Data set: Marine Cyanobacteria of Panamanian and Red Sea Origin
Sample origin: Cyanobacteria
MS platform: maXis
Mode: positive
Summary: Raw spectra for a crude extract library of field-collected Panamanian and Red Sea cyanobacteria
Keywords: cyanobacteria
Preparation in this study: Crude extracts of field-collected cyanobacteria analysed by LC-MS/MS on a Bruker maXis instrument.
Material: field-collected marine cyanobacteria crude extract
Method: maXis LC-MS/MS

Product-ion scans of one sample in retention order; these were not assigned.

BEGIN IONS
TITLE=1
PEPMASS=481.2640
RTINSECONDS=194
206.992 71
269.152 45
311.193 74
345.947 70
481.261 999
END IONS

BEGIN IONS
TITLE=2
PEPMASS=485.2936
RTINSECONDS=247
209.132 184
227.144 200
319.239 248
337.252 485
412.285 999
430.297 376
448.306 252
466.314 443
470.287 529
485.288 667
END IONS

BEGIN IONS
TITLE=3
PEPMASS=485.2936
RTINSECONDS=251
227.142 286
319.242 348
337.252 424
412.286 968
413.283 422
430.295 789
448.307 473
466.317 727
467.320 300
485.289 999
END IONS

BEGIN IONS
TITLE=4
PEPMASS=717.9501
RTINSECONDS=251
337.252 220
412.286 523
413.289 256
430.295 226
448.305 214
466.316 394
488.297 257
504.263 999
505.268 246
717.945 229
END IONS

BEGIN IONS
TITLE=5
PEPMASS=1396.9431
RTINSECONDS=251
412.285 297
413.288 130
430.296 557
431.301 144
448.306 407
466.316 999
467.320 331
931.624 559
932.627 424
933.627 158
END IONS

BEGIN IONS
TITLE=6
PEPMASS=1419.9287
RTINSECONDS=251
430.295 73
448.305 118
466.316 146
488.300 999
489.301 347
931.626 71
953.605 585
954.615 314
955.616 131
969.569 71
END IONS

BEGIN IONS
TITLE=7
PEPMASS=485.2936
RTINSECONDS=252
319.239 202
337.254 449
412.283 817
413.281 251
430.295 777
448.304 482
466.315 784
467.313 197
470.293 267
485.288 999
END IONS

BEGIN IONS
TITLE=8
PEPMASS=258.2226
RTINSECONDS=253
160.115 59
183.134 75
215.165 66
228.174 65
237.917 78
241.086 82
245.118 62
256.112 164
256.205 467
258.222 999
END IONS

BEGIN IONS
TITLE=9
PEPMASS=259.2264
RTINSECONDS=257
155.047 258
160.111 297
187.137 390
188.153 242
228.173 375
232.106 336
240.171 265
246.132 332
257.209 312
259.223 999
END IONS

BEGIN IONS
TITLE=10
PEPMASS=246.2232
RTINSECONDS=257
162.135 72
174.130 108
177.158 82
188.145 86
189.149 86
203.163 175
219.109 87
228.193 76
244.208 195
246.222 999
END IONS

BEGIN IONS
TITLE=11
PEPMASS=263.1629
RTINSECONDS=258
150.081 656
197.188 590
200.094 599
234.122 704
236.140 618
247.078 580
251.165 999
261.150 808
261.248 704
263.161 656
END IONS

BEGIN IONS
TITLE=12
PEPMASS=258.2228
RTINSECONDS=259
132.078 129
149.127 84
172.112 64
198.125 78
199.127 64
200.146 121
228.177 127
242.192 62
256.206 231
258.223 999
END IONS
